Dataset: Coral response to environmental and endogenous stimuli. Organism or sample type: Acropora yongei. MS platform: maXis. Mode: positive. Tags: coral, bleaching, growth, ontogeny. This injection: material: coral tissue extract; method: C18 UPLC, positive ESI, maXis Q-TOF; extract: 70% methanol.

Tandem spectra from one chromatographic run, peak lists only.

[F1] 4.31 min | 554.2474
277.1795; 100 | 351.2181; 47 | 249.1861; 27 | 232.1760; 17 | 203.1785; 16
431.1851; 14 | 260.0557; 13 | 278.1828; 12 | 439.1884; 12 | 364.2139; 12

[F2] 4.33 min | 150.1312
135.1049; 100 | 134.0968; 55 | 150.1302; 32 | 120.0816; 23 | 136.1063; 20
103.9866; 6 | 88.0149; 6 | 91.0580; 5 | 90.9004; 5 | 114.9514; 5

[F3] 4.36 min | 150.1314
135.1051; 100 | 134.0966; 53 | 120.0815; 23 | 136.1087; 22 | 119.0748; 6
91.0609; 5 | 107.0674; 4 | 115.0605; 4 | 122.0944; 4

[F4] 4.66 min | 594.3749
576.3602; 100 | 407.2278; 26 | 465.4619; 24 | 204.0959; 21 | 537.2339; 20
469.3040; 19 | 316.0466; 19 | 305.1115; 19 | 507.3644; 19 | 558.3430; 19

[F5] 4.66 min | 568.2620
277.1802; 100 | 351.2150; 40 | 278.1828; 32 | 383.2388; 27 | 138.0693; 25
135.1200; 21 | 250.1823; 21 | 478.8542; 21 | 489.9708; 21 | 161.1328; 21

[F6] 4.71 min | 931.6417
466.3177; 100 | 430.2948; 83 | 448.3060; 77 | 467.3208; 51 | 412.2873; 50
431.3005; 23 | 449.3110; 19 | 468.3221; 15 | 413.2878; 15 | 414.2867; 8

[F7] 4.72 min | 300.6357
235.1310; 100 | 221.1156; 98 | 253.1343; 85 | 244.1321; 80 | 177.0885; 74
235.8649; 70 | 246.1931; 67 | 281.1158; 67 | 190.0946; 63 | 206.1194; 61

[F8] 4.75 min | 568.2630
277.1802; 100 | 351.2172; 54 | 278.1852; 23 | 364.2119; 19 | 137.0588; 12
249.1857; 11 | 260.0562; 8 | 193.1235; 7 | 184.0767; 7 | 383.2405; 7

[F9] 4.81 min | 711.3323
709.3065; 100 | 273.1847; 90 | 589.0712; 72 | 576.7804; 70 | 421.1848; 69
544.8024; 69 | 709.3731; 66 | 327.1312; 65 | 656.7869; 64 | 342.1661; 60

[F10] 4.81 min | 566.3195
184.0737; 100 | 104.1086; 58 | 566.3117; 50 | 534.2865; 33 | 535.2906; 27
351.2139; 26 | 185.0753; 21 | 258.1121; 19 | 181.0836; 13 | 124.9990; 13

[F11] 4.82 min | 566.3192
184.0756; 100 | 566.3116; 84 | 104.1085; 36 | 534.2820; 25 | 277.1824; 23
431.1844; 21 | 107.9714; 20 | 398.2219; 20 | 549.3055; 17 | 258.1416; 17

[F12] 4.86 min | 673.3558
349.2408; 100 | 257.1904; 62 | 331.2244; 62 | 350.2445; 50 | 215.1419; 30
240.1839; 25 | 239.1788; 24 | 145.1017; 23 | 177.1309; 21 | 173.1322; 20

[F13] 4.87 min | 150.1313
135.1045; 100 | 134.0968; 58 | 120.0796; 14 | 136.1088; 13 | 107.0695; 8
93.0674; 6 | 106.0682; 5 | 133.0918; 4 | 108.0792; 4

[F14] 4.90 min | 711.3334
709.3267; 100 | 556.9040; 52 | 526.7451; 45 | 171.1226; 42 | 253.1426; 42
607.7695; 42 | 335.1451; 41 | 164.1172; 40 | 561.2142; 40 | 231.0696; 40

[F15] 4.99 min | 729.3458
603.2245; 100 | 604.2266; 22 | 605.2286; 14 | 439.1589; 12 | 285.1239; 11
302.0976; 11 | 635.8026; 10 | 605.2620; 10 | 371.2096; 9 | 711.3367; 9

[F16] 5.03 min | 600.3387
184.0727; 100 | 104.1070; 81 | 582.3190; 37 | 185.0793; 29 | 182.0943; 25
405.1095; 22 | 318.2256; 21 | 123.0754; 20 | 189.0287; 20 | 181.1288; 20

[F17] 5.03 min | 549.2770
358.1202; 100 | 547.2520; 85 | 387.2124; 51 | 440.1606; 49 | 393.8610; 46
303.1900; 39 | 198.0736; 38 | 279.1273; 38 | 191.1057; 38 | 347.9920; 37

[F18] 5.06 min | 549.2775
547.2510; 100 | 184.0737; 32 | 168.0696; 32 | 359.1245; 30 | 388.3866; 30
123.0424; 27 | 230.1389; 24 | 384.3612; 24 | 490.8300; 24 | 187.0449; 24

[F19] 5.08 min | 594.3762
104.1090; 100 | 132.1019; 37 | 365.1500; 32 | 577.3588; 28 | 229.1183; 25
405.1942; 25 | 576.3497; 25 | 534.3227; 24 | 306.1622; 24 | 347.3466; 24

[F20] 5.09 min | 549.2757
547.2524; 100 | 394.0194; 27 | 442.1922; 27 | 185.0850; 25 | 235.0864; 25
498.9897; 24 | 187.1021; 24 | 376.9183; 24 | 398.3609; 23 | 494.7931; 23

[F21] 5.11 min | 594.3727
594.3646; 100 | 104.1062; 58 | 576.3542; 29 | 577.3655; 27 | 305.2074; 18
339.1358; 17 | 178.1033; 16 | 380.2523; 16 | 346.8647; 16 | 201.1724; 15

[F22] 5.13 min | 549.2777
547.2514; 100 | 387.2124; 15 | 341.1321; 10 | 284.1035; 10 | 403.3852; 10
115.9629; 10 | 528.1758; 10 | 179.1177; 10 | 275.0777; 9 | 310.9652; 9

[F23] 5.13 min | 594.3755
104.1060; 100 | 132.1041; 38 | 305.2260; 33 | 370.8151; 31 | 475.2461; 30
494.5316; 29 | 388.9079; 26 | 352.1737; 25 | 592.3511; 25 | 305.0974; 24

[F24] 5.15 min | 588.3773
184.0746; 100 | 104.1065; 55 | 185.0766; 23 | 570.3516; 22 | 331.2624; 21
282.1476; 17 | 485.2668; 17 | 452.3181; 17 | 370.1942; 16 | 507.2023; 15

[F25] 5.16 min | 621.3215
565.2424; 100 | 104.1076; 84 | 295.2294; 80 | 247.0462; 70 | 553.3493; 65
446.0252; 62 | 128.1089; 61 | 493.1911; 61 | 556.8848; 61 | 169.0720; 60

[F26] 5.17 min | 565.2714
439.1571; 100 | 440.1618; 27 | 441.1662; 13 | 565.2757; 12 | 344.9246; 7
413.1319; 6 | 464.1526; 6 | 504.1413; 6 | 423.9987; 6 | 269.1337; 5

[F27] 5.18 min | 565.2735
439.1576; 100 | 440.1641; 16 | 441.1717; 12 | 358.1239; 8 | 563.2651; 8
407.2112; 7 | 427.1505; 7 | 409.1388; 6 | 445.3448; 6 | 113.0230; 6

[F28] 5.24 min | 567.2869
441.1736; 100 | 442.1800; 34 | 567.2810; 12 | 331.0965; 11 | 185.0391; 11
443.1808; 11 | 358.1223; 11 | 549.2612; 10 | 429.1718; 10 | 565.3016; 10

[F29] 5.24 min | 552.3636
104.1072; 100 | 534.3411; 92 | 550.3414; 55 | 184.0736; 46 | 361.2055; 35
416.2286; 32 | 306.1596; 24 | 425.0489; 21 | 495.0009; 20 | 413.8446; 20

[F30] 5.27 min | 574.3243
184.0743; 100 | 104.1067; 79 | 448.2160; 60 | 522.3066; 26 | 240.0985; 24
556.8475; 24 | 223.9257; 21 | 407.1993; 19 | 449.2137; 18 | 445.2525; 18

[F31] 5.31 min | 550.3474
104.1068; 100 | 132.1008; 31 | 485.4256; 19 | 534.3452; 18 | 155.0027; 12
211.1554; 12 | 125.0615; 12 | 547.3287; 12 | 235.0829; 11 | 407.1749; 11

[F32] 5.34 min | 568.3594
442.2431; 100 | 443.2471; 24 | 104.1062; 22 | 444.2462; 8 | 132.1008; 5
306.1460; 5 | 430.2411; 4

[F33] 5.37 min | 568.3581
442.2467; 100 | 306.1560; 52 | 104.1087; 35 | 361.2089; 31 | 443.2473; 27
184.0732; 26 | 209.0757; 26 | 132.1047; 24 | 250.1277; 24 | 397.1104; 20

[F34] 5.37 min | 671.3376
239.1790; 100 | 215.1781; 97 | 145.1010; 92 | 257.1918; 87 | 163.1487; 63
275.2049; 62 | 229.1957; 58 | 229.1556; 55 | 121.1030; 53 | 135.1176; 52

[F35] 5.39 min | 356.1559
275.1247; 100 | 279.0409; 59 | 158.9965; 48 | 194.0978; 48 | 237.0650; 42
170.9965; 41 | 147.0235; 40 | 293.0556; 36 | 156.0372; 33 | 157.0338; 29

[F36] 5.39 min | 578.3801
104.1065; 100 | 184.0729; 86 | 560.3527; 86 | 561.3812; 81 | 132.1006; 66
426.2436; 44 | 243.1302; 43 | 342.1253; 41 | 178.1094; 41 | 419.8744; 38

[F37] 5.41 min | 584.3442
184.0737; 100 | 566.3258; 18 | 104.1072; 13 | 567.3300; 11 | 548.3065; 10
568.3289; 7 | 111.0515; 6 | 125.0017; 5 | 173.1306; 5 | 193.0781; 5

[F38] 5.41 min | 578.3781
560.3625; 100 | 104.1078; 77 | 576.3629; 70 | 178.1112; 43 | 135.0067; 27
271.1031; 27 | 158.0630; 27 | 370.8690; 26 | 505.3358; 26 | 367.1759; 25

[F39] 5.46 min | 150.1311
135.1047; 100 | 134.0969; 50 | 136.1090; 25 | 120.0816; 22 | 150.1299; 9
148.1114; 5

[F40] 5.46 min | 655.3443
331.2284; 100 | 145.0522; 72 | 119.0848; 61 | 215.1802; 59 | 175.1506; 57
257.1898; 56 | 161.1335; 55 | 333.2425; 49 | 127.0382; 47 | 229.1941; 40

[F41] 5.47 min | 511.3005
215.1804; 100 | 239.1780; 50 | 356.1510; 50 | 159.1153; 47 | 161.1326; 43
183.1176; 32 | 229.1918; 32 | 197.1295; 31 | 213.1658; 30 | 220.1418; 29

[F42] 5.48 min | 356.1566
275.1230; 100 | 293.0548; 73 | 276.1262; 72 | 194.0952; 56 | 156.0365; 54
228.0575; 45 | 158.9951; 44 | 147.0320; 39 | 311.0660; 32 | 313.1499; 29

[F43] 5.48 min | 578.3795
560.3593; 100 | 104.1065; 81 | 561.3589; 57 | 132.1025; 44 | 576.3544; 17
562.3638; 16 | 184.0753; 15 | 105.1090; 10 | 448.2139; 8 | 388.2368; 8

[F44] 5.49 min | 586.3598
184.0736; 100 | 104.1089; 36 | 568.3419; 27 | 569.3315; 18 | 185.0776; 17
405.3053; 10 | 133.0895; 9 | 390.8691; 9 | 371.8658; 8 | 186.0868; 8

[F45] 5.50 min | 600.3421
184.0726; 100 | 104.1075; 67 | 475.2230; 30 | 474.2266; 27 | 125.0016; 18
566.3198; 16 | 195.0103; 13 | 402.9618; 13 | 542.3093; 13 | 545.2204; 13

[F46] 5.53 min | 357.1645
276.1307; 100 | 293.0559; 97 | 195.1056; 94 | 311.0665; 73 | 147.0325; 64
156.0353; 62 | 315.1643; 44 | 158.9968; 39 | 219.0520; 38 | 228.0595; 36

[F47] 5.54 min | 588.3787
184.0741; 100 | 405.3008; 17 | 104.1077; 14 | 331.2626; 12 | 503.2853; 11
231.1878; 8 | 155.1145; 7 | 104.1349; 7 | 185.0773; 7 | 447.1109; 7

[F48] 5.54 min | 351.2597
119.0852; 100 | 105.0700; 92 | 133.1013; 81 | 145.1018; 76 | 147.1168; 68
259.2092; 54 | 175.1494; 53 | 131.0843; 53 | 163.1466; 49 | 95.0853; 46

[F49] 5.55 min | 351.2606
119.0856; 100 | 171.1174; 93 | 105.0710; 88 | 161.1332; 87 | 133.1013; 83
147.1158; 78 | 149.1335; 76 | 185.1340; 62 | 131.0853; 56 | 199.1498; 53

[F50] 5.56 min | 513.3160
259.2070; 100 | 161.1321; 88 | 241.1966; 76 | 185.1320; 55 | 135.1174; 42
149.1313; 39 | 173.1331; 35 | 147.1152; 33 | 351.2547; 31 | 159.1201; 31

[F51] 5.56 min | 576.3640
104.1086; 100 | 132.1027; 64 | 184.0748; 32 | 357.1565; 24 | 333.2064; 23
250.1280; 22 | 455.0913; 21 | 397.2100; 19 | 405.3105; 19 | 312.1220; 19

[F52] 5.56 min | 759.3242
321.0498; 100 | 455.1022; 63 | 713.3187; 42 | 381.0745; 36 | 339.0545; 34
537.2402; 26 | 551.2581; 24 | 293.0489; 22 | 135.0414; 22 | 474.1178; 22

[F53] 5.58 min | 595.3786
468.2596; 100 | 469.2627; 40 | 104.1077; 29 | 306.1547; 23 | 346.1883; 21
387.2274; 19 | 132.1018; 18 | 176.0907; 14 | 386.2144; 13 | 307.1621; 9

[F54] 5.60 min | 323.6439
179.1454; 100 | 104.1070; 30 | 289.1261; 28 | 162.9474; 26 | 180.9564; 26
188.9223; 25 | 198.9694; 24 | 268.0024; 19 | 286.0089; 19 | 137.0073; 18

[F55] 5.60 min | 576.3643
104.1082; 100 | 184.0746; 83 | 132.1032; 64 | 178.0620; 57 | 405.2944; 53
573.3776; 51 | 272.1429; 50 | 185.0769; 49 | 308.9229; 44 | 240.1081; 43

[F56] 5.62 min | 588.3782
184.0742; 100 | 104.1068; 50 | 405.2998; 34 | 387.2881; 19 | 331.2682; 18
503.2804; 16 | 570.3613; 13 | 406.3111; 11 | 185.0794; 10 | 511.2852; 9

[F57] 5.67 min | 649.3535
437.1950; 100 | 438.1922; 53 | 518.6554; 45 | 635.2590; 42 | 243.1798; 41
643.8350; 41 | 117.0680; 39 | 162.1321; 37 | 403.0375; 36 | 179.1044; 34

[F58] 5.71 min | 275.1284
131.0005; 100 | 156.0379; 70 | 158.9958; 47 | 147.0291; 35 | 149.0124; 34
167.0411; 33 | 105.0691; 29 | 191.0223; 28 | 192.0258; 26 | 189.0136; 26

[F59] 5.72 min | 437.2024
217.0611; 100 | 261.1108; 100 | 247.0683; 96 | 300.9091; 85 | 123.0799; 83
135.0829; 81 | 376.2267; 81 | 227.1778; 79 | 324.1909; 79 | 127.9851; 78

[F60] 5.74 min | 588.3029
191.1427; 100 | 104.1091; 77 | 403.2835; 71 | 139.1134; 59 | 329.2501; 57
173.1313; 47 | 376.9799; 36 | 173.0220; 35 | 171.1197; 34 | 416.2838; 30
